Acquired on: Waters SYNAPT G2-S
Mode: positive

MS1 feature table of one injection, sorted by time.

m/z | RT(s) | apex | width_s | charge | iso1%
290.886 | 1229 | 2.7e2 | 2 | - | -
330.247 | 1229 | 2.7e2 | 3 | - | -
100.970 | 1229 | 2.9e2 | 8 | - | -
264.949 | 1229 | 2.6e2 | 17 | - | -
448.247 | 1229 | 2.0e2 | 9 | - | -
497.948 | 1230 | 3.4e2 | 2 | - | -
574.904 | 1230 | 2.9e2 | 2 | - | -
387.238 | 1230 | 2.8e2 | 1 | - | -
576.925 | 1230 | 3.9e2 | 2 | - | -
331.711 | 1230 | 2.9e2 | 2 | - | -
654.928 | 1230 | 3.5e2 | 3 | - | -
274.174 | 1230 | 3.0e2 | 3 | - | -
342.713 | 1230 | 3.0e2 | 4 | - | -
398.244 | 1230 | 2.8e2 | 3 | - | -
244.637 | 1230 | 2.5e2 | 3 | - | -
342.956 | 1230 | 2.4e2 | 1 | - | -
104.990 | 1230 | 2.3e2 | 3 | - | -
732.896 | 1230 | 2.0e2 | 3 | - | -
315.207 | 1231 | 2.7e2 | 1 | - | -
162.002 | 1231 | 2.4e2 | 6 | - | -
297.984 | 1231 | 2.3e2 | 5 | - | -
177.004 | 1231 | 2.3e2 | 10 | - | -
687.190 | 1231 | 3.0e2 | 1 | - | -
306.931 | 1231 | 2.6e2 | 7 | - | -
343.222 | 1231 | 2.7e2 | 8 | - | -
100.978 | 1231 | 2.3e2 | 3 | - | -
159.013 | 1231 | 3.8e2 | 16 | - | -
654.940 | 1231 | 3.0e2 | 1 | - | -
335.952 | 1231 | 2.7e2 | 6 | - | -
687.197 | 1231 | 2.6e2 | 1 | - | -
434.261 | 1231 | 2.3e2 | 5 | - | -
337.278 | 1231 | 3.7e2 | 2 | - | -
416.952 | 1232 | 2.5e2 | 3 | - | -
375.932 | 1232 | 2.3e2 | 4 | - | -
416.939 | 1232 | 3.8e2 | 2 | - | -
503.416 | 1232 | 3.1e2 | 1 | - | -
330.247 | 1232 | 2.4e2 | 2 | - | -
271.306 | 1232 | 2.4e2 | 3 | - | -
160.997 | 1232 | 2.1e2 | 3 | - | -
464.918 | 1232 | 4.2e2 | 3 | - | -
314.872 | 1232 | 2.3e2 | 1 | - | -
596.893 | 1232 | 2.3e2 | 10 | - | -
143.992 | 1232 | 3.9e2 | 5 | - | -
325.203 | 1236 | 2.5e2 | 6 | - | -
286.330 | 1236 | 2.2e2 | 4 | - | -
398.245 | 1237 | 2.7e2 | 3 | - | -
387.240 | 1237 | 3.6e2 | 8 | - | -
308.702 | 1237 | 2.6e2 | 5 | - | -
492.275 | 1237 | 2.0e2 | 2 | - | -
614.919 | 1237 | 2.6e2 | 7 | - | -
219.013 | 1237 | 2.2e2 | 7 | - | -
574.923 | 1238 | 3.3e2 | 6 | - | -
240.227 | 1238 | 2.2e2 | 1 | - | -
294.905 | 1238 | 2.0e2 | 6 | - | -
420.959 | 1238 | 3.8e2 | 3 | - | -
339.967 | 1238 | 3.0e2 | 2 | - | -
577.348 | 1239 | 2.0e2 | 3 | - | -
578.947 | 1239 | 2.0e2 | 4 | - | -
672.874 | 1239 | 3.4e2 | 11 | - | -
574.930 | 1239 | 2.5e2 | 1 | - | -
433.964 | 1239 | 2.2e2 | 2 | - | -
342.713 | 1239 | 2.9e2 | 3 | - | -
314.875 | 1239 | 2.5e2 | 2 | - | -
100.977 | 1239 | 2.3e2 | 2 | - | -
329.229 | 1240 | 2.2e2 | 6 | - | -
814.250 | 1240 | 2.9e2 | 2 | 1 | 69
398.244 | 1240 | 2.2e2 | 3 | - | -
448.239 | 1241 | 2.5e2 | 1 | - | -
418.934 | 1241 | 3.9e2 | 3 | - | -
473.983 | 1241 | 2.6e2 | 4 | - | -
730.918 | 1241 | 2.5e2 | 4 | - | -
141.003 | 1241 | 4.3e2 | 6 | - | -
456.932 | 1241 | 4.0e2 | 5 | - | -
504.414 | 1241 | 2.5e2 | 4 | - | -
175.622 | 1241 | 2.1e2 | 12 | - | -
159.006 | 1241 | 3.7e2 | 1 | - | -
387.246 | 1241 | 3.4e2 | 3 | - | -
325.207 | 1241 | 3.2e2 | 7 | - | -
514.896 | 1242 | 2.6e2 | 3 | - | -
116.985 | 1242 | 2.7e2 | 3 | - | -
446.266 | 1242 | 3.4e2 | 1 | - | -
314.874 | 1242 | 3.2e2 | 4 | - | -
274.970 | 1242 | 2.8e2 | 4 | - | -
348.319 | 1242 | 2.6e2 | 4 | - | -
337.346 | 1242 | 2.6e2 | 3 | - | -
305.891 | 1242 | 2.2e2 | 2 | - | -
332.328 | 1242 | 2.1e2 | 2 | - | -
456.926 | 1242 | 2.1e2 | 3 | - | -
431.179 | 1244 | 3.0e2 | 2 | - | -
337.280 | 1245 | 2.9e2 | 6 | - | -
290.883 | 1245 | 3.1e2 | 7 | - | -
298.968 | 1245 | 2.5e2 | 2 | - | -
162.987 | 1245 | 3.4e2 | 5 | - | -
295.220 | 1245 | 2.4e2 | 7 | - | -
456.933 | 1246 | 4.3e2 | 6 | - | -
308.702 | 1246 | 2.6e2 | 2 | - | -
398.248 | 1246 | 2.6e2 | 6 | - | -
432.185 | 1246 | 2.1e2 | 5 | - | -
159.006 | 1246 | 3.2e2 | 2 | - | -
274.175 | 1246 | 2.4e2 | 6 | - | -
343.223 | 1247 | 2.4e2 | 6 | - | -
325.351 | 1247 | 2.2e2 | 6 | - | -
504.417 | 1247 | 2.0e2 | 2 | - | -
59.060 | 1247 | 3.7e2 | 6 | - | -
505.258 | 1247 | 2.5e2 | 4 | - | -
124.022 | 1247 | 2.2e2 | 4 | - | -
497.948 | 1247 | 2.1e2 | 11 | - | -
325.208 | 1247 | 3.0e2 | 4 | - | -
162.002 | 1247 | 2.3e2 | 6 | - | -
139.121 | 1247 | 2.2e2 | 13 | - | -
330.247 | 1247 | 2.1e2 | 10 | - | -
141.005 | 1248 | 3.5e2 | 3 | - | -
329.308 | 1248 | 2.6e2 | 6 | - | -
614.916 | 1248 | 2.5e2 | 9 | - | -
343.216 | 1248 | 2.0e2 | 12 | - | -
170.126 | 1251 | 4.3e2 | 4 | - | -
351.896 | 1251 | 2.6e2 | 4 | 3 | 76
339.964 | 1251 | 3.5e2 | 5 | - | -
219.013 | 1251 | 2.3e2 | 5 | - | -
330.243 | 1251 | 2.6e2 | 3 | - | -
387.239 | 1251 | 2.6e2 | 1 | - | -
446.253 | 1251 | 2.6e2 | 1 | - | -
159.006 | 1252 | 2.1e2 | 6 | - | -
325.352 | 1252 | 2.3e2 | 6 | - | -
270.309 | 1253 | 2.1e2 | 13 | - | -
572.935 | 1254 | 2.7e2 | 3 | - | -
415.949 | 1255 | 2.7e2 | 4 | - | -
343.219 | 1255 | 2.4e2 | 3 | - | -
292.133 | 1255 | 2.3e2 | 2 | - | -
159.013 | 1255 | 2.9e2 | 2 | - | -
286.332 | 1255 | 2.1e2 | 4 | - | -
146.916 | 1255 | 3.6e2 | 12 | - | -
290.885 | 1255 | 3.9e2 | 2 | - | -
304.902 | 1255 | 2.9e2 | 1 | - | -
456.931 | 1256 | 4.1e2 | 1 | - | -
305.888 | 1256 | 3.6e2 | 3 | - | -
291.128 | 1256 | 3.2e2 | 2 | - | -
325.206 | 1256 | 3.0e2 | 2 | - | -
308.702 | 1256 | 2.0e2 | 3 | - | -
496.946 | 1256 | 3.9e2 | 6 | - | -
339.966 | 1256 | 2.6e2 | 3 | - | -
320.235 | 1256 | 2.5e2 | 2 | - | -
330.248 | 1256 | 3.2e2 | 2 | - | -
258.964 | 1257 | 2.2e2 | 2 | - | -
448.206 | 1257 | 2.1e2 | 1 | - | -
325.208 | 1258 | 2.9e2 | 3 | - | -
337.279 | 1258 | 2.8e2 | 3 | - | -
240.986 | 1258 | 2.3e2 | 2 | - | -
167.152 | 1258 | 3.2e2 | 2 | - | -
456.934 | 1258 | 2.9e2 | 3 | - | -
790.571 | 1259 | 2.8e2 | 2 | - | -
143.992 | 1259 | 2.2e2 | 4 | - | -
290.884 | 1259 | 3.2e2 | 6 | - | -
304.901 | 1259 | 2.8e2 | 9 | - | -
143.017 | 1260 | 2.0e2 | 3 | - | -
291.134 | 1260 | 4.1e2 | 2 | - | -
532.921 | 1260 | 2.3e2 | 2 | - | -
315.208 | 1260 | 2.2e2 | 2 | - | -
316.979 | 1260 | 3.1e2 | 3 | - | -
283.209 | 1260 | 3.0e2 | 7 | - | -
198.156 | 1260 | 2.3e2 | 3 | - | -
398.249 | 1261 | 2.6e2 | 7 | - | -
162.986 | 1261 | 2.2e2 | 4 | - | -
295.220 | 1261 | 3.8e2 | 4 | - | -
258.964 | 1262 | 2.0e2 | 7 | - | -
503.408 | 1262 | 2.8e2 | 4 | - | -
329.309 | 1262 | 2.5e2 | 8 | - | -
308.701 | 1262 | 2.3e2 | 5 | - | -
119.083 | 1263 | 3.0e2 | 6 | - | -
416.207 | 1266 | 3.0e2 | 5 | - | -
270.311 | 1266 | 2.1e2 | 6 | - | -
291.215 | 1266 | 2.9e2 | 3 | - | -
299.336 | 1266 | 2.7e2 | 5 | - | -
352.230 | 1266 | 2.4e2 | 5 | - | -
292.223 | 1266 | 4.1e2 | 3 | - | -
129.100 | 1266 | 3.7e2 | 7 | - | -
446.257 | 1266 | 3.6e2 | 4 | - | -
337.279 | 1266 | 2.4e2 | 5 | - | -
139.120 | 1267 | 3.2e2 | 6 | - | -
286.333 | 1267 | 2.2e2 | 1 | - | -
320.237 | 1267 | 2.9e2 | 1 | - | -
295.218 | 1267 | 2.5e2 | 17 | - | -
374.933 | 1267 | 4.0e2 | 2 | - | -
387.241 | 1267 | 2.7e2 | 2 | - | -
124.022 | 1267 | 2.7e2 | 3 | - | -
330.244 | 1268 | 2.6e2 | 3 | - | -
325.209 | 1268 | 2.9e2 | 3 | - | -
343.228 | 1268 | 2.8e2 | 1 | - | -
240.982 | 1268 | 2.7e2 | 2 | - | -
309.319 | 1268 | 2.2e2 | 4 | - | -
532.916 | 1268 | 3.0e2 | 1 | - | -
331.206 | 1268 | 2.9e2 | 6 | - | -
446.261 | 1268 | 3.2e2 | 5 | - | -
448.246 | 1268 | 3.1e2 | 5 | - | -
880.149 | 1269 | 3.0e2 | 1 | - | -
343.223 | 1269 | 2.8e2 | 3 | - | -
572.930 | 1269 | 2.2e2 | 3 | - | -
474.250 | 1269 | 3.0e2 | 1 | - | -
104.991 | 1269 | 2.8e2 | 3 | - | -
505.260 | 1269 | 2.7e2 | 1 | - | -
